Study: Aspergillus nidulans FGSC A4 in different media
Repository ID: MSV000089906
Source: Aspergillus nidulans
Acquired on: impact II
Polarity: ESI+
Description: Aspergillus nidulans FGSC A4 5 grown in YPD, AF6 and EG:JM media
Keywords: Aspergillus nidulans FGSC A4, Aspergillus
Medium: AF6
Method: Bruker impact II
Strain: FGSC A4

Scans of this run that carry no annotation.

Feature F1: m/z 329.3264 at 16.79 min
(135.1096 0.379)|(147.0733 0.360)|(149.0183 0.348)|(156.8750 0.397)|(156.9987 0.379)|(159.9171 0.366)|(161.8439 0.342)|(162.8271 0.565)|(163.0057 0.385)|(164.8267 0.553)|(167.9125 0.373)|(169.9961 0.342)|(184.8344 0.397)|(184.9087 0.453)|(190.9291 1.000)|(208.8458 0.441)|(210.9368 0.360)|(215.0213 0.441)|(249.8244 0.627)|(270.2771 0.522)|(315.9918 0.397)|(326.3389 0.553)

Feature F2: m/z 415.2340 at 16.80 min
(149.0176 1.000)|(173.9995 0.383)|(191.1004 0.413)|(191.9389 0.473)|(199.0311 0.401)|(206.9311 0.359)|(211.1406 0.551)|(212.0437 0.671)|(217.9556 0.377)|(226.0624 0.599)|(236.9667 0.509)|(241.0807 0.371)|(250.0337 0.473)|(255.0912 0.347)|(266.1138 0.383)|(270.2763 0.353)|(272.8756 0.389)|(280.8125 0.401)|(292.8037 0.401)|(315.7872 0.503)|(325.8214 0.443)|(338.7932 0.485)

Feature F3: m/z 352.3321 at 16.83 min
(127.0880 0.415)|(141.1031 0.132)|(143.1192 0.122)|(157.1363 0.300)|(171.1505 0.282)|(185.1684 0.191)|(199.1839 0.187)|(213.2000 0.165)|(227.1968 0.111)|(227.2166 0.217)|(241.2308 0.334)|(249.2538 0.120)|(255.2495 0.115)|(260.2457 0.127)|(269.2621 0.154)|(281.2646 0.117)|(309.2952 0.304)|(311.3109 0.986)|(312.3150 0.158)|(329.3225 1.000)|(330.3247 0.162)|(352.3373 0.111)

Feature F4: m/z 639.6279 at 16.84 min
(133.0560 0.010)|(136.0278 0.010)|(149.0393 0.019)|(311.3115 0.096)|(325.9761 0.014)|(329.3224 0.079)|(330.3232 0.025)|(371.3121 0.026)|(387.3117 0.015)|(405.3222 0.031)|(507.3172 0.076)|(518.7592 0.015)|(525.3253 0.013)|(538.7393 0.012)|(564.1160 0.011)|(598.6871 0.013)|(605.4304 0.085)|(606.4329 0.055)|(607.4279 0.021)|(608.4279 0.014)|(623.4386 0.021)|(639.6306 1.000)

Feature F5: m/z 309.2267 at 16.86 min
(163.1399 0.212)|(184.9401 0.264)|(186.9288 0.328)|(201.9600 0.241)|(213.9651 0.270)|(215.9624 0.214)|(227.1977 0.501)|(237.1240 0.249)|(237.8657 0.316)|(245.0171 0.246)|(248.8303 0.319)|(249.8488 0.322)|(250.9473 0.287)|(252.8733 0.252)|(254.8661 1.000)|(265.8588 0.232)|(272.8762 0.397)|(275.1956 0.235)|(277.2133 0.487)|(289.9510 0.255)|(290.8870 0.333)|(295.2238 0.325)

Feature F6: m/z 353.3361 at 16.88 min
(111.1096 0.294)|(127.0875 0.545)|(137.1250 0.294)|(165.0855 0.310)|(167.8237 0.358)|(172.0820 0.294)|(172.8563 0.412)|(185.8895 0.406)|(190.8681 0.508)|(200.8659 0.369)|(211.1394 0.882)|(216.9073 0.433)|(217.9622 0.300)|(224.0085 0.396)|(227.1963 1.000)|(231.1718 0.289)|(239.2175 0.289)|(245.9716 0.305)|(267.0744 0.348)|(279.0290 0.364)|(289.3456 0.348)|(336.1999 0.348)

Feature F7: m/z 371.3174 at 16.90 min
(155.9826 0.427)|(160.9838 0.235)|(165.0875 0.328)|(225.0423 0.324)|(227.0644 0.290)|(227.1255 0.505)|(228.1281 0.270)|(232.9160 0.222)|(233.9763 0.417)|(238.9372 0.246)|(248.8556 0.403)|(251.8355 0.235)|(253.9959 1.000)|(254.0938 0.256)|(262.8535 0.256)|(268.9774 0.263)|(270.0324 0.273)|(273.8392 0.270)|(282.8405 0.246)|(296.7653 0.276)|(311.1637 0.583)|(346.0782 0.263)

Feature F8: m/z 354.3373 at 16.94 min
(115.0887 0.100)|(127.0884 0.104)|(129.1037 0.100)|(143.1195 0.186)|(171.1518 0.132)|(185.1681 0.279)|(199.1834 0.182)|(213.1988 0.308)|(227.2145 0.148)|(231.2120 0.116)|(241.2320 0.209)|(245.2251 0.179)|(255.2499 0.127)|(259.2423 0.178)|(283.2796 0.142)|(311.3110 0.895)|(312.3138 0.329)|(329.3225 1.000)|(330.3278 0.210)|(331.3245 0.094)|(336.1933 0.113)|(352.3383 0.114)

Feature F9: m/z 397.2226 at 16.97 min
(141.9529 0.484)|(141.9675 0.696)|(158.9884 0.304)|(169.9970 0.375)|(172.8559 0.304)|(172.9882 0.359)|(181.9396 0.435)|(184.0115 0.375)|(192.9763 0.315)|(201.0019 0.304)|(208.9225 0.304)|(227.0680 0.462)|(227.1961 1.000)|(240.0782 0.364)|(245.0098 0.440)|(256.8389 0.457)|(258.8295 0.446)|(259.0091 0.353)|(271.0382 0.310)|(292.8745 0.413)|(310.1479 0.402)|(321.0757 0.342)

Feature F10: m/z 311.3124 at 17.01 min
(130.9588 0.186)|(152.9301 0.189)|(158.9263 0.206)|(160.9853 0.181)|(165.8702 0.211)|(165.9437 0.214)|(173.1245 0.172)|(179.1056 0.181)|(180.8415 0.161)|(191.0471 0.164)|(192.9190 0.164)|(197.0454 0.158)|(200.0892 0.169)|(217.9599 0.161)|(219.2065 0.164)|(220.8607 0.161)|(226.8236 0.164)|(227.8793 0.167)|(233.8749 0.158)|(254.8718 0.161)|(256.2609 1.000)|(296.1622 0.169)

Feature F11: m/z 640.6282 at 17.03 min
(188.1795 0.029)|(211.1389 0.028)|(310.1583 0.035)|(311.3102 0.128)|(312.3136 0.062)|(313.2882 0.046)|(329.3216 0.169)|(330.3257 0.055)|(371.3149 0.051)|(372.3204 0.026)|(388.3251 0.023)|(403.3414 0.025)|(405.3179 0.056)|(477.7185 0.024)|(507.3177 0.125)|(508.3195 0.060)|(509.3196 0.072)|(602.0523 0.024)|(605.4291 0.206)|(606.4298 0.050)|(607.4282 0.043)|(640.6340 1.000)
